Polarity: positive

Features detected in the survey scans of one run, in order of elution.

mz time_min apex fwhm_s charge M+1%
102.091 0.42 7.1e0 4 - -
118.941 0.44 1.1e1 5 - -
143.962 0.47 3.3e1 12 - -
139.963 0.48 1.3e1 9 - -
186.958 0.50 3.2e1 8 - -
118.945 0.50 1.5e1 6 - -
135.949 0.52 1.3e1 5 - -
100.933 0.52 1.0e1 6 - -
149.952 0.54 7.1e0 3 - -
117.939 0.55 3.1e1 9 - -
143.959 0.58 3.5e1 3 - -
186.960 0.58 2.9e1 11 - -
156.965 0.58 7.1e0 3 - -
145.936 0.59 3.9e1 7 - -
102.016 0.59 9.1e0 5 - -
135.943 0.60 1.4e1 4 - -
139.028 0.60 6.1e0 7 - -
142.960 0.61 1.4e1 3 - -
195.910 0.62 1.3e1 5 - -
159.968 0.62 1.3e1 5 - -
140.963 0.62 7.5e0 6 - -
130.968 0.63 5.2e1 6 - -
128.950 0.63 3.4e1 6 - -
113.967 0.64 5.1e1 8 - -
115.967 0.64 7.1e0 3 - -
143.960 0.65 3.3e1 3 - -
869.824 0.70 3.4e1 3 - -
130.019 0.70 3.1e1 5 - -
152.039 0.70 2.7e1 3 - -
399.824 0.70 2.2e1 4 - -
557.849 0.71 5.4e1 3 - -
528.882 0.71 5.3e1 3 - -
610.885 0.71 5.1e1 3 - -
110.265 0.71 4.5e1 3 - -
611.884 0.71 4.5e1 3 - -
499.899 0.71 3.5e1 3 - -
115.990 0.71 3.3e1 3 - -
116.990 0.71 3.0e1 2 - -
868.829 0.71 2.6e1 3 - -
153.036 0.71 2.2e1 4 - -
559.835 0.71 2.1e1 3 - -
814.793 0.71 2.0e1 4 - -
331.854 0.71 1.8e1 3 - -
105.965 0.71 1.4e1 4 - -
941.758 0.71 1.4e1 3 - -
840.839 0.71 1.3e1 3 - -
571.826 0.71 1.1e1 2 - -
555.854 0.72 5.2e1 3 - -
703.786 0.72 3.5e1 3 - -
133.000 0.72 3.3e1 4 - -
285.899 0.72 2.5e1 3 - -
512.826 0.72 1.8e1 3 - -
540.866 0.72 9.1e0 4 - -
100.026 0.73 4.9e1 5 - -
117.947 0.73 4.5e1 4 - -
263.936 0.73 4.3e1 3 - -
105.007 0.73 3.6e1 4 - -
149.956 0.73 3.6e1 3 - -
265.933 0.73 3.6e1 4 - -
123.044 0.73 3.6e1 4 - -
232.921 0.73 2.9e1 4 - -
271.947 0.73 2.7e1 4 - -
725.875 0.73 2.1e1 4 - -
151.953 0.73 1.7e1 5 - -
242.004 0.74 3.0e1 4 - -
1215.410 0.80 3.3e1 3 - -
448.751 0.84 4.3e1 3 - -
298.991 0.85 4.4e1 5 - -
521.923 0.86 2.0e1 3 - -
118.086 0.87 4.9e1 3 - -
203.055 0.87 3.4e1 4 - -
177.065 0.88 4.4e1 3 - -
249.036 0.90 5.4e1 3 - -
513.119 0.90 3.7e1 3 - -
109.030 0.94 4.6e1 2 - -
1578.968 0.94 4.1e1 2 - -
448.172 0.94 3.9e1 3 - -
307.096 0.94 3.6e1 3 - -
115.042 0.94 3.1e1 3 - -
618.237 0.95 4.8e1 3 - -
561.214 0.95 4.2e1 3 - -
542.144 0.95 3.0e1 4 - -
189.039 0.95 2.0e1 11 - -
134.048 0.96 4.9e1 8 - -
364.074 0.96 4.9e1 4 - -
525.664 0.96 3.1e1 3 - -
708.208 0.96 2.7e1 3 - -
776.114 0.96 5.3e1 5 - -
275.994 0.97 5.3e1 6 - -
247.044 0.97 5.3e1 11 - -
837.127 0.97 4.9e1 5 - -
1139.229 0.97 2.0e1 3 - -
553.066 0.98 3.5e1 5 - -
531.061 0.99 3.9e1 6 - -
322.595 1.00 8.1e0 3 - -
495.016 1.01 3.8e1 7 - -
476.154 1.03 3.4e1 4 - -
369.010 1.03 1.1e1 6 - -
489.037 1.03 9.5e0 3 - -
517.000 1.04 5.2e1 3 - -
322.965 1.04 2.4e1 4 - -
115.040 1.05 2.0e1 4 - -
157.012 1.07 2.2e1 6 - -
324.024 1.08 1.8e1 5 - -
206.955 1.08 6.1e0 7 - -
543.131 1.09 3.9e1 5 - -
334.970 1.09 2.0e1 4 - -
105.107 1.09 9.1e0 3 - -
111.043 1.09 6.1e0 4 - -
281.054 1.10 8.1e0 7 - -
397.026 1.11 1.9e1 5 - -
368.000 1.11 1.5e1 6 - -
177.958 1.11 1.2e1 4 - -
101.023 1.11 1.0e1 3 - -
205.954 1.12 3.4e1 6 - -
133.058 1.12 1.7e1 7 - -
394.988 1.12 1.3e1 4 - -
158.015 1.12 6.1e0 4 - -
324.978 1.13 2.2e1 4 - -
172.976 1.13 6.1e0 5 - -
139.039 1.14 1.5e1 6 - -
487.035 1.14 7.1e0 5 - -
363.001 1.15 3.4e1 7 - -
247.047 1.15 3.3e1 7 - -
136.062 1.17 9.1e0 3 - -
174.887 1.18 6.1e0 3 - -
134.045 1.18 1.4e1 6 - -
126.969 1.19 6.2e0 5 - -
322.088 1.20 2.3e1 7 - -
219.097 1.20 7.1e0 3 - -
104.069 1.21 8.1e0 3 - -
113.965 1.23 2.7e1 21 - -
383.089 1.23 2.1e1 4 - -
143.030 1.23 1.2e1 6 - -
110.009 1.23 7.1e0 7 - -
102.055 1.24 1.2e1 4 - -
440.029 1.26 7.1e0 6 - -
101.026 1.27 1.6e1 5 - -
138.060 1.27 1.0e1 7 - -
115.965 1.27 6.7e0 3 - -
275.996 1.28 2.4e1 3 - -
145.938 1.28 7.7e0 4 - -
115.041 1.29 2.2e1 8 - -
112.049 1.29 1.8e1 3 - -
273.979 1.29 1.4e1 5 - -
189.040 1.30 2.1e1 14 - -
299.978 1.30 1.1e1 5 - -
136.063 1.31 4.2e1 5 - -
143.960 1.31 1.9e1 14 - -
152.058 1.31 1.6e1 5 - -
143.034 1.33 2.3e1 6 - -
148.059 1.34 3.1e1 7 - -
113.030 1.34 1.5e1 5 - -
141.021 1.34 1.5e1 5 - -
134.044 1.34 1.1e1 4 - -
117.931 1.34 6.1e0 5 - -
123.009 1.34 6.1e0 6 - -
187.025 1.35 7.1e0 3 - -
431.964 1.36 9.3e0 6 - -
277.033 1.37 4.2e1 4 - -
128.952 1.37 3.0e1 15 - -
382.086 1.38 1.1e1 5 - -
158.967 1.39 3.3e1 4 - -
145.015 1.39 1.5e1 5 - -
157.019 1.40 2.0e1 8 - -
212.977 1.40 6.1e0 5 - -
286.972 1.40 1.8e1 4 - -
175.030 1.40 1.3e1 5 - -
295.949 1.41 8.9e0 5 - -
113.961 1.42 2.6e1 4 - -
269.967 1.42 2.6e1 5 - -
263.022 1.42 2.2e1 4 - -
417.960 1.42 1.3e1 4 - -
158.964 1.43 3.5e1 5 - -
241.886 1.43 7.1e0 3 - -
141.962 1.44 4.3e1 6 - -
191.020 1.44 1.8e1 6 - -
152.053 1.44 1.5e1 5 - -
314.970 1.45 1.2e1 7 - -
419.972 1.45 2.7e1 5 - -
244.988 1.45 1.6e1 7 - -
320.147 1.46 1.2e1 5 - -
369.960 1.46 8.2e0 11 - -
127.038 1.46 8.1e0 5 - -
171.022 1.46 6.1e0 6 - -
118.089 1.47 1.4e1 5 - -
202.957 1.47 1.1e1 9 - -
212.953 1.47 1.0e1 4 - -
464.996 1.47 9.1e0 3 - -
322.579 1.47 8.1e0 5 - -
113.966 1.48 2.2e1 4 - -
426.007 1.48 9.1e0 9 - -
223.073 1.48 8.1e0 5 - -
120.069 1.48 6.1e0 5 - -
588.054 1.49 1.3e1 7 - -
112.960 1.49 8.1e0 5 - -
134.047 1.49 6.8e0 4 - -
141.018 1.50 4.0e1 3 - -
125.025 1.50 3.6e1 7 - -
405.987 1.51 4.8e1 4 - -
113.024 1.51 4.6e1 8 - -
143.032 1.51 3.7e1 6 - -
123.010 1.51 1.4e1 4 - -
694.902 1.51 1.2e1 4 - -
227.014 1.51 4.2e1 5 - -
143.037 1.51 4.1e1 6 - -
263.962 1.51 3.3e1 5 - -
222.066 1.52 4.3e1 5 - -
140.007 1.52 2.0e1 4 - -
410.021 1.53 1.6e1 4 - -
147.079 1.53 8.1e0 6 - -
141.014 1.54 3.2e1 5 - -
451.990 1.54 2.8e1 6 - -
104.109 1.54 1.4e1 8 - -
589.859 1.54 8.1e0 6 - -
263.957 1.55 4.2e1 5 - -
189.125 1.55 2.0e1 3 - -
874.945 1.55 1.5e1 4 - -
695.924 1.55 9.1e0 4 - -
215.019 1.56 4.3e1 6 - -
230.991 1.56 4.3e1 7 - -
147.031 1.56 3.6e1 6 - -
287.979 1.56 3.4e1 8 - -
175.028 1.56 2.6e1 5 - -
544.084 1.56 1.9e1 5 - -
589.058 1.57 1.2e1 5 - -
175.110 1.57 8.1e0 10 - -
485.016 1.57 6.1e0 6 - -
201.956 1.58 4.7e1 5 - -
406.149 1.58 1.9e1 9 - -
322.083 1.58 1.8e1 7 - -
229.155 1.59 2.5e1 4 - -
127.038 1.59 1.1e1 3 - -
256.132 1.59 1.0e1 5 - -
338.186 1.59 9.1e0 4 - -
392.979 1.59 8.1e0 4 - -
514.111 1.59 7.1e0 2 - -
115.045 1.61 6.1e0 5 - -
128.952 1.62 3.2e1 6 - -
201.960 1.62 3.0e1 7 - -
114.974 1.62 1.3e1 3 - -
344.919 1.62 7.1e0 4 - -
112.966 1.62 6.1e0 4 - -
118.941 1.63 6.1e0 4 - -
277.036 1.64 2.1e1 5 - -
187.110 1.65 1.2e1 6 - -
130.970 1.66 3.0e1 6 - -
261.065 1.67 1.2e1 4 - -
116.070 1.67 1.1e1 11 - -
135.949 1.67 1.4e1 7 - -
348.068 1.69 2.3e1 5 - -
143.960 1.71 2.6e1 12 - -
673.178 1.71 2.0e1 3 - -
188.091 1.71 1.0e1 5 - -
322.582 1.71 9.1e0 4 - -
130.968 1.73 3.2e1 6 - -
186.965 1.73 2.2e1 8 - -
114.971 1.73 1.5e1 4 - -
568.130 1.73 1.0e1 9 - -
129.014 1.73 8.1e0 6 - -
112.962 1.74 1.2e1 7 - -
269.112 1.76 6.1e0 5 - -
170.082 1.77 3.5e1 4 - -
169.013 1.77 9.1e0 4 - -
111.009 1.77 9.1e0 4 - -
116.072 1.77 8.0e0 5 - -
814.260 1.78 1.2e1 5 - -
292.132 1.78 2.5e1 4 - -
152.065 1.78 2.0e1 6 - -
117.936 1.78 1.2e1 11 - -
167.059 1.78 1.0e1 5 - -
182.085 1.79 4.5e1 4 - -
122.072 1.79 6.1e0 3 - -
124.050 1.80 5.3e1 5 - -
121.065 1.80 4.6e1 4 - -
538.132 1.80 4.6e1 7 - -
696.078 1.80 4.4e1 3 - -
364.073 1.80 1.0e1 4 - -
115.973 1.80 1.0e1 3 - -
385.087 1.81 4.4e1 3 - -
538.121 1.81 4.4e1 5 - -
148.065 1.81 1.2e1 3 - -
349.042 1.81 1.2e1 3 - -
673.189 1.81 1.1e1 4 - -
229.159 1.83 4.1e1 7 - -
114.051 1.83 7.6e0 4 - -
128.954 1.84 3.6e1 13 - -
186.957 1.84 1.9e1 6 - -
115.041 1.84 1.5e1 5 - -
102.012 1.84 6.1e0 4 - -
157.015 1.84 1.2e1 5 - -
217.115 1.84 7.1e0 4 - -
130.968 1.85 3.2e1 3 - -
157.998 1.85 9.0e0 4 - -
230.154 1.85 7.1e0 5 - -
130.052 1.87 4.7e1 4 - -
205.036 1.87 2.2e1 5 - -
241.157 1.88 3.5e1 19 - -
205.116 1.88 2.3e1 2 - -
409.079 1.88 1.7e1 5 - -
159.028 1.88 1.7e1 5 - -
668.081 1.88 1.1e1 6 - -
219.134 1.89 3.1e1 5 - -
275.564 1.89 1.9e1 4 - -
148.057 1.89 1.4e1 3 - -
298.566 1.89 3.1e1 3 - -
275.015 1.89 2.0e1 3 - -
143.958 1.89 1.3e1 6 - -
405.994 1.90 1.2e1 4 - -
213.126 1.90 1.2e1 5 - -
100.508 1.90 6.1e0 5 - -
262.042 1.91 1.0e1 5 - -
170.044 1.94 2.5e1 3 - -
100.510 1.95 6.1e0 5 - -
117.938 1.96 1.2e1 3 - -
128.956 2.00 3.7e1 4 - -
306.155 2.00 6.6e0 6 - -
318.174 2.00 1.1e1 3 - -
307.087 2.01 2.2e1 5 - -
145.932 2.01 1.7e1 7 - -
143.962 2.02 1.2e1 5 - -
116.073 2.03 2.8e1 4 - -
159.972 2.03 1.1e1 4 - -
117.933 2.03 1.0e1 3 - -
130.052 2.03 8.3e0 5 - -
114.973 2.04 1.6e1 3 - -
153.057 2.05 1.5e1 3 - -
137.048 2.07 9.1e0 3 - -
186.080 2.08 2.2e1 2 - -
130.005 2.09 9.1e0 8 - -
111.985 2.09 7.3e0 6 - -
117.969 2.09 6.1e0 4 - -
117.940 2.10 1.4e1 4 - -
229.152 2.11 2.8e1 3 - -
156.975 2.11 1.1e1 6 - -
143.959 2.11 1.8e1 5 - -
307.079 2.11 1.6e1 4 - -
210.924 2.11 6.1e0 3 - -
115.968 2.12 9.7e0 4 - -
171.033 2.13 4.7e1 4 - -
153.019 2.13 1.8e1 4 - -
111.024 2.14 1.9e1 4 - -
112.016 2.16 1.0e1 4 - -
120.082 2.16 8.1e0 6 - -
169.979 2.16 6.1e0 3 - -
268.107 2.18 1.9e1 5 - -
364.044 2.18 1.0e1 3 - -
202.957 2.18 6.1e0 4 - -
145.044 2.21 1.0e1 2 - -
568.141 2.22 2.8e1 4 - -
111.022 2.22 2.1e1 13 - -
565.141 2.22 6.1e0 2 - -
150.054 2.23 1.5e1 2 - -
112.954 2.23 1.2e1 5 - -
389.216 2.27 9.1e0 4 - -
184.968 2.27 7.1e0 4 - -
186.960 2.28 2.9e1 16 - -
209.041 2.28 1.6e1 3 - -
160.077 2.28 1.6e1 3 - -
114.969 2.28 1.5e1 4 - -
206.108 2.28 1.3e1 4 - -
268.102 2.28 1.0e1 6 - -
112.014 2.28 8.1e0 5 - -
182.086 2.30 9.1e0 5 - -
102.016 2.30 7.4e0 4 - -
145.933 2.31 1.6e1 5 - -
142.966 2.31 1.0e1 6 - -
109.031 2.32 1.4e1 3 - -
100.509 2.33 9.9e0 7 - -
275.884 2.33 8.1e0 3 - -
110.010 2.33 7.1e0 3 - -
117.934 2.33 7.1e0 4 - -
215.142 2.36 2.1e1 4 - -
154.988 2.36 1.1e1 6 - -
112.019 2.37 1.0e1 4 - -
120.083 2.37 9.9e0 7 - -
139.963 2.37 6.9e0 5 - -
156.971 2.38 8.1e0 6 - -
110.019 2.38 6.1e0 4 - -
145.930 2.39 1.9e1 3 - -
143.962 2.39 1.2e1 13 - -
102.012 2.39 8.1e0 5 - -
100.512 2.40 7.1e0 3 - -
307.089 2.41 8.1e0 3 - -
300.171 2.42 6.1e0 4 - -
158.006 2.44 2.1e1 7 - -
112.014 2.44 1.5e1 5 - -
157.043 2.46 7.0e0 4 - -
142.962 2.47 8.1e0 4 - -
308.073 2.47 6.1e0 4 - -
112.956 2.49 9.1e0 4 - -
193.932 2.49 8.1e0 4 - -
110.017 2.50 7.9e0 4 - -
145.931 2.51 2.0e1 3 - -
100.511 2.51 9.0e0 4 - -
189.958 2.52 2.5e1 3 - -
116.072 2.52 2.0e1 3 - -
320.181 2.53 9.0e0 5 - -
295.096 2.53 7.1e0 3 - -
115.969 2.54 9.1e0 4 - -
